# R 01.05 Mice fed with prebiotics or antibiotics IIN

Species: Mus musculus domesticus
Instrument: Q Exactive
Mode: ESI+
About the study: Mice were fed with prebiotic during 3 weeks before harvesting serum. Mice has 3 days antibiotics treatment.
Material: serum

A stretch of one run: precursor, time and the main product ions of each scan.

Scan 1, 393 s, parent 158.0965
strong (>30%): 97.0081 106.9923 125.0027 158.0965
medium (5-30%): 78.9976 120.0238 130.0080 141.0184 148.0185
weak (<5%): 53.0394 55.9353 58.0659 72.0452 95.0496 95.0858 112.0760 112.1122 130.0645

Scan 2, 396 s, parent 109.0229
strong (>30%): 67.0549 68.9635 81.0705

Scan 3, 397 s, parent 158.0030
strong (>30%): 97.0082 106.9924 125.0027
medium (5-30%): 78.9977 120.0238 130.0082 148.0183
weak (<5%): 55.9351 69.0582 69.0617 71.8916 112.1122 141.0183

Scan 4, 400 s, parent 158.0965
strong (>30%): 97.0081 106.9923 125.0027 158.0965
medium (5-30%): 78.9976 120.0240 130.0080 141.0182 148.0187
weak (<5%): 53.0396 55.9352 58.0661 72.0452 72.0816 95.0861 102.0132 112.0761 112.1121

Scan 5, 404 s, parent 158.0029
strong (>30%): 97.0081 106.9924 125.0027
medium (5-30%): 78.9976 120.0238 130.0081 141.0185 148.0185
weak (<5%): 55.9352 61.9606 95.0860 99.0529 112.0758

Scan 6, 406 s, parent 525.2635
strong (>30%): 525.2637
medium (5-30%): 67.0550 79.0549 81.0705 86.0971 91.0548 93.0703 95.0861 105.0706 107.0858 119.0864 131.0860 133.1009 135.1162 145.1012 147.1169 159.1168 161.1322 184.0734 443.2380 461.2496 479.2610

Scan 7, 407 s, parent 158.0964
strong (>30%): 97.0081 125.0027 158.0965
medium (5-30%): 78.9977 106.9923 130.0083 141.0182 148.0186
weak (<5%): 55.9353 56.0501 95.0494 95.0859 112.1126 113.0238 120.0237 131.0118

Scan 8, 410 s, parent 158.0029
strong (>30%): 97.0081 106.9923 125.0027
medium (5-30%): 78.9977 120.0239 130.0077 148.0186
weak (<5%): 55.9350 141.0181

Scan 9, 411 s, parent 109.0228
strong (>30%): 67.0551 81.0706

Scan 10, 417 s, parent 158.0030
strong (>30%): 97.0081 106.9924 125.0027
medium (5-30%): 78.9977 120.0238 130.0080 141.0181 148.0185
weak (<5%): 55.9352 95.0861 102.0918 112.1123

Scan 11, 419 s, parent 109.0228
strong (>30%): 67.0550 68.0503 81.0706 87.0046
medium (5-30%): 63.9803

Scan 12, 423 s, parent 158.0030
strong (>30%): 97.0081 106.9924 125.0028
medium (5-30%): 78.9977 130.0080 148.0186
weak (<5%): 55.9351 69.0602 112.0763 112.1122 120.0239 141.0185 158.0042

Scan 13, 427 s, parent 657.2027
strong (>30%): 498.1500 557.1636 616.1765
medium (5-30%): 483.1277 497.1422

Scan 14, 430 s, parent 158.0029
strong (>30%): 97.0081 106.9923 125.0027
medium (5-30%): 78.9977 120.0238 130.0081 141.0178 148.0185
weak (<5%): 53.0393 55.9352 69.0584 69.0617 113.0234 130.0655 158.0037

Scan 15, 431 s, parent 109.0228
strong (>30%): 66.9504 68.0503 70.9425 81.0705 83.9451 87.0048

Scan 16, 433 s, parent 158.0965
strong (>30%): 97.0081 125.0027 158.0964
medium (5-30%): 78.9978 106.9924 120.0239 130.0079 141.0183 148.0185
weak (<5%): 58.0659 60.0452 95.0863 112.0764 130.0655 134.9624

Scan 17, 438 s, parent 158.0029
strong (>30%): 97.0081 106.9924 125.0027
medium (5-30%): 78.9976 120.0236 130.0081 141.0181 148.0185
weak (<5%): 55.0549 70.0655 74.0609 88.0760 117.9598 153.0317 158.0026

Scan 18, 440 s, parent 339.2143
strong (>30%): 339.2142
medium (5-30%): 68.9615 280.0321

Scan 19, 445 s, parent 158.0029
strong (>30%): 97.0082 106.9924 125.0028
medium (5-30%): 78.9977 120.0240 130.0080 148.0187
weak (<5%): 55.9352 95.0863 141.0181 158.0032

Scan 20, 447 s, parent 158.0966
strong (>30%): 97.0081 106.9924 125.0027 158.0965
medium (5-30%): 78.9978 120.0236 130.0079 141.0182 148.0183
weak (<5%): 55.9352 58.0658 72.0450 72.0816 95.0498 128.9518 130.0649

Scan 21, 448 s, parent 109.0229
strong (>30%): 67.0550 81.0704

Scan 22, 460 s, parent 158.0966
strong (>30%): 97.0081 106.9923 125.0026 158.0964
medium (5-30%): 78.9976 130.0081 141.0182 148.0188
weak (<5%): 53.0394 55.9351 56.0504 57.0707 72.0450 95.0497 95.0858 102.0919 112.1122 113.0234 117.9595 120.0239 131.0812 152.1757

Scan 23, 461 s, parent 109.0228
strong (>30%): 67.0550
medium (5-30%): 68.0501 84.1182

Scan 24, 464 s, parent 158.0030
strong (>30%): 97.0081 106.9923 125.0027
medium (5-30%): 78.9976 120.0238 130.0081 148.0187
weak (<5%): 55.9352 58.0659 95.0495 95.0861 102.0917 112.0754 141.0186 158.0028

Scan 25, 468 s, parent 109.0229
strong (>30%): 60.9869 67.0550 68.0503 81.0705

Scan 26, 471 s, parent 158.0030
strong (>30%): 97.0081 106.9923 125.0027
medium (5-30%): 78.9977 120.0237 130.0080 141.0181 148.0185
weak (<5%): 55.9353 69.0603 70.0658 102.0915 158.0024

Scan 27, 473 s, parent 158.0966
strong (>30%): 97.0081 106.9924 125.0027 158.0965
medium (5-30%): 78.9977 120.0241 130.0080 141.0182 148.0185
weak (<5%): 53.0396 55.9353 58.0658 72.0451 72.0813 95.0499 112.0759 112.1128

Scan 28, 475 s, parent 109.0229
strong (>30%): 67.0548 68.0501 68.9245 68.9277

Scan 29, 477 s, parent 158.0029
strong (>30%): 97.0081 106.9923 125.0027
medium (5-30%): 78.9976 120.0237 130.0083 148.0185 158.0027
weak (<5%): 53.0394 55.9351 58.0659 102.0918 112.1126 141.0182

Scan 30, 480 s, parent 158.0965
strong (>30%): 97.0081 106.9923 125.0027 158.0965
medium (5-30%): 78.9977 130.0081 141.0182 148.0183
weak (<5%): 53.0394 55.9352 95.0496 95.0865 112.1122 120.0240 130.0652

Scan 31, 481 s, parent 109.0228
strong (>30%): 61.0553 67.0550 68.0504 68.9245 68.9276

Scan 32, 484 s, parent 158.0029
strong (>30%): 97.0081 106.9923 125.0027
medium (5-30%): 78.9976 120.0238 130.0080 141.0182 148.0184
weak (<5%): 55.9353 58.0659 112.1124 158.0032

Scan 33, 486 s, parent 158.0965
strong (>30%): 97.0080 125.0026 158.0964
medium (5-30%): 78.9976 106.9922 130.0080 141.0182 148.0184
weak (<5%): 55.9352 56.0503 69.0010 70.0659 72.0451 97.0820 99.8570 120.0237

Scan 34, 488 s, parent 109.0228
strong (>30%): 57.9698 67.0550 68.0502 68.9245 81.0703

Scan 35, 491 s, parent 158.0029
strong (>30%): 97.0081 106.9923 125.0027
medium (5-30%): 78.9977 120.0238 130.0082 141.0182 148.0183
weak (<5%): 53.0393 55.9352 57.0706 58.0661 102.0135 112.0755 113.0706 128.9511 158.0028

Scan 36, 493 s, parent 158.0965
strong (>30%): 97.0081 125.0027 158.0964
medium (5-30%): 78.9976 106.9923 120.0237 130.0080 141.0184 148.0186
weak (<5%): 55.9352 65.8911 69.0010 95.0859 102.0921 112.1126 113.0237 140.0712

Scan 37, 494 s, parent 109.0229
strong (>30%): 54.0805 67.0550 68.0502 68.9254 72.9378 87.0048

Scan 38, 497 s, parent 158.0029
strong (>30%): 97.0081 106.9924 125.0027
medium (5-30%): 78.9978 120.0236 130.0079 141.0181 148.0184
weak (<5%): 55.9353 60.9874 72.9375 102.0135 102.0918 106.9584

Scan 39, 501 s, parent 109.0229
strong (>30%): 67.0549 68.0503 72.9378 81.0705 90.9482

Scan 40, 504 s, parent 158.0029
strong (>30%): 97.0081 106.9924 125.0027
medium (5-30%): 78.9977 120.0239 130.0079 141.0183 148.0184
weak (<5%): 53.0396 55.9352 57.0707 58.0658 95.0862 158.0030

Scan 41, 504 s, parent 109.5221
strong (>30%): 52.8508 59.3074 68.1054 72.9379 87.0044

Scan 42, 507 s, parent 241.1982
strong (>30%): 75.0268 93.0372
medium (5-30%): 116.0529 241.1974
weak (<5%): 57.0706 69.0707 77.9503 95.0858 115.0580 125.0438 200.1999 205.1222

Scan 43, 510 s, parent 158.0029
strong (>30%): 97.0081 106.9923 125.0027
medium (5-30%): 78.9976 120.0239 130.0083 141.0181 148.0187
weak (<5%): 53.0397 55.9351 60.9873 112.0759 112.1124 149.0218 158.0027

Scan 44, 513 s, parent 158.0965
strong (>30%): 97.0081 125.0027 158.0965
medium (5-30%): 78.9978 106.9924 130.0084 141.0189 148.0188
weak (<5%): 53.0394 55.9353 59.0783 70.0657 102.0919 120.0238 130.0651

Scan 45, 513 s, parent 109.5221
strong (>30%): 72.9378 87.0046 105.0881

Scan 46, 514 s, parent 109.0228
strong (>30%): 67.0548 68.0502 70.9425 72.9376 86.0068 87.0045

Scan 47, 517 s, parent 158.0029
strong (>30%): 97.0081 106.9923 125.0027
medium (5-30%): 78.9976 120.0239 130.0080 141.0180 148.0185
weak (<5%): 53.9509 55.9351 58.0659 112.1127 139.1323 158.0029

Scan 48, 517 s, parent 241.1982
strong (>30%): 75.0268 93.0372
medium (5-30%): 57.0708 68.9781 116.0530 200.2015 241.1983
weak (<5%): 81.0704 83.0864 115.0582 151.0489

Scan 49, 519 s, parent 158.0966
strong (>30%): 97.0081 125.0027 158.0965
medium (5-30%): 78.9976 106.9923 120.0240 130.0080 141.0182 148.0184
weak (<5%): 53.0394 55.9351 113.0239 117.9599 130.0655

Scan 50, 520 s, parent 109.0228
strong (>30%): 67.0549 68.0503 72.9379

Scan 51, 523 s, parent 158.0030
strong (>30%): 97.0081 106.9923 125.0027
medium (5-30%): 55.9351 78.9976 120.0237 130.0082 141.0179 148.0184
weak (<5%): 58.0659 70.0658 88.0760 95.0862 112.1121 130.0651 158.0032

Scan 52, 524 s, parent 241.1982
strong (>30%): 75.0267 93.0372
medium (5-30%): 116.0528 200.2005 241.1979
weak (<5%): 81.0705 95.0858 97.8802 134.0664 154.0881 167.9297 213.1666

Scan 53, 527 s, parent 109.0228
strong (>30%): 67.0550 68.0501 72.9378 85.0799 87.0048 104.9648

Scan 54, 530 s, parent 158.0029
strong (>30%): 97.0081 106.9923 125.0026
medium (5-30%): 78.9976 120.0238 130.0079 141.0180 148.0185
weak (<5%): 55.9352 56.0499 57.0708 69.0707 95.0859 102.0916 150.9627

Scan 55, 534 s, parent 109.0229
strong (>30%): 67.0549 68.0504 87.0046
medium (5-30%): 72.9380 79.9996 85.0188 100.0518

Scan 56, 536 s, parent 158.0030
strong (>30%): 97.0081 106.9924 125.0028
medium (5-30%): 78.9976 120.0238 130.0083 141.0182 148.0184
weak (<5%): 53.0394 55.9351 69.0706 95.0560 112.0762 112.1126 117.9594 158.0036

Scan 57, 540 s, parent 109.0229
strong (>30%): 67.0550 68.0503 72.0778 77.9874 81.0703

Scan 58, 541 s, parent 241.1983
strong (>30%): 75.0267 93.0372
medium (5-30%): 115.0576 116.0529 200.2015 241.1976
weak (<5%): 56.9975 57.0705 67.0548 81.0704 87.8848 115.8746 176.1059

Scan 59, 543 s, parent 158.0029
strong (>30%): 97.0081 106.9923 125.0027
medium (5-30%): 78.9976 120.0238 130.0076 141.0182 148.0183 158.0030
weak (<5%): 50.9082 55.9352 95.0858 102.0923 117.1401 124.0524 145.9055

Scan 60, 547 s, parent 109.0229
strong (>30%): 67.0549 68.0502 70.9423 72.9377 81.0704
